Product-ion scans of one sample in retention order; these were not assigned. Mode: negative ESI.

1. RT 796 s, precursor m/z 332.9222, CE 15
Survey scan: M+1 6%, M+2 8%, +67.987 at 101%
#|m/z|Abundance [%]
1|253.052|100
2|112.986|58
3|208.056|28
4|112.990|28
5|195.975|27
6|218.127|27
7|263.124|25
8|254.051|22
9|221.080|20
10|211.098|18
11|245.083|17
12|276.027|17
13|265.049|15
14|265.044|13
15|101.932|12
16|196.060|12
17|200.118|12
18|218.067|12

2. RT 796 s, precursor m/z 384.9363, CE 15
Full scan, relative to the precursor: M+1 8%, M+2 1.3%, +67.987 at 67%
#|m/z|Abundance [%]
1|112.986|100
2|285.986|34
3|287.094|26
4|316.142|26
5|239.076|23
6|168.104|22
7|205.082|21
8|225.914|21
9|320.155|19
10|149.059|18
11|207.042|18
12|235.094|17
13|183.013|16
14|226.073|16
15|101.039|15
16|348.828|15
17|171.046|14
18|248.960|13

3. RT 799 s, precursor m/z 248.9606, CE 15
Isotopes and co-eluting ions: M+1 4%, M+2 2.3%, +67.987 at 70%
#|m/z|Abundance [%]
1|198.068|100
2|184.891|93
3|236.191|80
4|140.031|72
5|78.045|70
6|96.003|70
7|186.094|68
8|112.985|66
9|136.043|58
10|240.108|51
11|151.931|48
12|176.984|46
13|187.123|44
14|142.902|42
15|136.148|41
16|144.982|41
17|196.853|38
18|73.037|37

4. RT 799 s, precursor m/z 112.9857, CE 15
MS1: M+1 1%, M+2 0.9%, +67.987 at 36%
#|m/z|Abundance [%]
1|56.927|100
2|73.466|88
3|99.923|82

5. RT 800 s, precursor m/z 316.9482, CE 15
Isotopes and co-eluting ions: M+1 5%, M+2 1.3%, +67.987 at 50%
#|m/z|Abundance [%]
1|112.985|100
2|268.944|48
3|233.087|29
4|156.056|26
5|195.012|26
6|183.051|25
7|233.095|21
8|115.042|21
9|113.115|20
10|171.102|20

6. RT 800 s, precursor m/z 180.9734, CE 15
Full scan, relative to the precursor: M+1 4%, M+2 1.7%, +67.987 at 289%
#|m/z|Abundance [%]
1|107.955|100
2|162.212|77
3|140.965|70

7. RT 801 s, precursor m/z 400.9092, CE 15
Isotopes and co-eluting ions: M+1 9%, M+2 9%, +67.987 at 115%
#|m/z|Abundance [%]
1|112.986|100
2|102.022|14
3|180.974|13
4|106.982|10
5|269.252|10
6|268.978|9
7|278.082|9
8|168.078|8
9|315.066|8
10|170.935|7
11|219.068|7
12|246.062|7
13|206.060|7
14|279.821|7
15|311.094|7
16|113.987|6
17|323.039|6
18|333.011|5

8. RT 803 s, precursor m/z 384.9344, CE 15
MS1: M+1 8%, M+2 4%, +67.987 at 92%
#|m/z|Abundance [%]
1|112.986|100
2|368.159|28
3|110.996|27
4|307.084|24
5|352.841|23
6|63.992|19
7|165.826|19
8|260.869|18
9|349.238|18
10|161.137|18
11|277.266|18
12|249.131|17
13|248.109|16
14|226.146|16
15|298.774|15
16|91.966|14
17|229.967|14
18|235.023|14

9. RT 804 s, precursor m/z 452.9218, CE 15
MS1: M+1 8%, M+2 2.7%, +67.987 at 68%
#|m/z|Abundance [%]
1|112.985|100
2|180.972|12
3|204.988|7
4|253.052|6
5|302.974|6
6|161.058|5
7|152.994|5
8|96.970|4
9|141.934|4
10|124.007|4
11|248.951|4
12|373.024|4
13|419.414|4
14|101.026|4
15|148.982|4
16|271.708|4
17|272.959|4
18|294.258|4

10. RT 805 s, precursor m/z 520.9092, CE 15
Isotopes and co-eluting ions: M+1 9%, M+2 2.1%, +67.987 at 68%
#|m/z|Abundance [%]
1|59.951|100
2|152.989|96
3|212.193|89
4|264.096|85
5|243.271|77
6|295.232|67
7|244.964|66
8|420.658|66
9|327.228|62
10|112.983|60
11|251.926|60
12|269.047|60
13|300.087|57
14|73.896|55
15|232.969|55
16|168.151|55
17|100.974|53
18|247.126|53

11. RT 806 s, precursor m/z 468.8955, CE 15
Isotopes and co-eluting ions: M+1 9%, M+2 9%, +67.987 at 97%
#|m/z|Abundance [%]
1|146.958|100
2|244.886|98
3|130.966|94
4|135.039|76
5|227.873|73
6|171.878|70
7|146.966|61
8|351.009|59
9|126.948|53
10|254.120|53
11|154.893|45
12|241.016|45
13|180.915|44
14|220.926|44
15|234.835|44
16|241.216|44
17|429.656|44
18|152.995|42

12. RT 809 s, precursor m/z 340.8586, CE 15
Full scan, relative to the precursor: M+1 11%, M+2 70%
#|m/z|Abundance [%]
1|183.012|100
2|165.911|88
3|150.904|87
4|168.886|72
5|184.977|70
6|228.883|70
7|178.857|62
8|230.019|60
9|186.016|53
10|224.842|53
11|152.902|50
12|101.951|43
13|182.861|43
14|306.827|43
15|124.008|42
16|151.037|42
17|162.974|42
18|320.384|42

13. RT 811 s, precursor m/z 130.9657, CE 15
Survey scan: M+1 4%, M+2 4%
#|m/z|Abundance [%]
1|86.877|100
2|124.005|10
3|73.891|8
4|77.087|8
5|107.001|8
6|124.915|7
7|50.954|6
8|89.098|5

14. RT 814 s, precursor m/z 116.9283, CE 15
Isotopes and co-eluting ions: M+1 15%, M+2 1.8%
#|m/z|Abundance [%]
1|99.926|100
2|100.925|77
3|54.082|56
4|116.928|29
5|100.921|13

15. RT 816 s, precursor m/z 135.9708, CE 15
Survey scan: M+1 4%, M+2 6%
#|m/z|Abundance [%]
1|97.843|100
2|135.974|81
3|94.215|58
4|114.286|51

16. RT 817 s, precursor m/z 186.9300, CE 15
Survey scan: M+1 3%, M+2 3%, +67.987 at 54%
#|m/z|Abundance [%]
1|118.944|100
2|143.051|38
3|144.046|32
4|102.948|29
5|128.912|27
6|109.029|24
7|166.869|24

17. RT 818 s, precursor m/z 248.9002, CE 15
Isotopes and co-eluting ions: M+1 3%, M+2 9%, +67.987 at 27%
#|m/z|Abundance [%]
1|136.921|100
2|152.916|55
3|180.915|34
4|180.910|24
5|135.911|22
6|172.042|20
7|168.890|16
8|234.058|14
9|175.987|13
10|138.911|13
11|231.270|11
12|167.051|10
13|189.878|10
14|135.917|10
15|79.957|9

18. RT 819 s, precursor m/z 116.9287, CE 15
#|m/z|Abundance [%]
1|114.093|100
2|99.926|86
3|116.929|43
4|85.112|14

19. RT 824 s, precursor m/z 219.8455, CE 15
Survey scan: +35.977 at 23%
#|m/z|Abundance [%]
1|166.866|100
2|168.863|42
3|186.871|40
4|112.941|37
5|210.983|31
6|169.882|28
7|96.962|25
8|147.892|25
9|93.035|24
10|197.810|24
11|217.761|24
12|88.001|22
13|202.232|22
14|160.040|21

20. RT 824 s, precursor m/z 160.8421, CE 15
#|m/z|Abundance [%]
1|142.892|100
2|145.890|82
3|55.830|45

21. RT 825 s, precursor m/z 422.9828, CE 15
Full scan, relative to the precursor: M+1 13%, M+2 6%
#|m/z|Abundance [%]
1|422.982|100
2|343.028|69
3|263.067|41
4|199.006|34
5|343.022|31
6|121.029|22
7|345.023|18
8|133.029|17
9|186.931|15
10|149.907|12
11|153.895|10
12|344.034|10
13|263.074|9
14|254.079|8
15|196.955|8
16|233.971|8
17|201.003|7
18|344.023|7

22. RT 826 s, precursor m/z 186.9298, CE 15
#|m/z|Abundance [%]
1|107.050|100
2|122.893|100
3|160.890|96
4|108.900|62

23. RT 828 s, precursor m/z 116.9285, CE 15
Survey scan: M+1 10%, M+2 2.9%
#|m/z|Abundance [%]
1|99.927|100

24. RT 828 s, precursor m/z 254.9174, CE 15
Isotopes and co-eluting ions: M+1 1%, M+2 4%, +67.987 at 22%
#|m/z|Abundance [%]
1|118.941|100
2|149.908|79
3|147.910|44
4|186.929|37
5|167.917|27
6|131.898|25
7|130.901|20
8|102.949|19
9|140.989|18
10|107.054|17
11|130.913|17
12|168.002|15
13|167.883|15
14|95.952|14
15|122.968|14
16|141.892|13
17|119.089|13
18|192.894|13

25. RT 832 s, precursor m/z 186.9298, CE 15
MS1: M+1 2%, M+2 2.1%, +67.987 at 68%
#|m/z|Abundance [%]
1|118.941|100
2|142.857|48
3|144.047|31
4|143.904|24

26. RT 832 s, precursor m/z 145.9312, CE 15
#|m/z|Abundance [%]
1|65.713|100

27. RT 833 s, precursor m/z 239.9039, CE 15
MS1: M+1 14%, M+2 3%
#|m/z|Abundance [%]
1|162.895|100
2|151.889|87
3|132.904|75
4|148.902|71
5|174.958|66
6|121.030|59
7|76.971|51
8|161.893|47
9|225.874|36
10|161.149|35
11|178.166|35
12|207.859|34
13|208.861|32
14|152.892|31
15|220.826|27
16|150.901|26
17|151.915|24
18|134.902|23

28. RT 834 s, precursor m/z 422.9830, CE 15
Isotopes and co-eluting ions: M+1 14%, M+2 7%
#|m/z|Abundance [%]
1|343.025|100
2|422.983|54
3|263.069|33
4|206.854|23
5|148.901|19
6|284.998|19
7|168.890|19
8|268.859|17
9|228.855|15
10|274.897|14
11|104.927|14
12|166.910|14
13|225.855|13
14|149.908|13
15|343.776|13
16|313.817|12
17|199.007|11
18|250.839|11

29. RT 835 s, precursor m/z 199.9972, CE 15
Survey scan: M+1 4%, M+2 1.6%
#|m/z|Abundance [%]
1|121.029|100
2|90.987|82
3|119.052|44
4|164.944|31
5|165.900|27
6|147.892|16
7|148.127|14
8|184.913|12
9|166.870|11
10|163.821|10

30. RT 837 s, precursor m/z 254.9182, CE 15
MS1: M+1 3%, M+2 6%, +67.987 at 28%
#|m/z|Abundance [%]
1|149.908|100
2|118.943|69
3|131.900|63
4|115.018|43
5|151.923|33
6|142.941|28
7|135.046|24
8|238.854|24
9|149.929|21
10|148.904|21
11|147.891|20
12|237.147|15
13|148.898|13
14|132.904|13
15|167.882|12
16|136.936|12
17|146.910|12
18|187.060|11

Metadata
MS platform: Waters SYNAPT G2-S
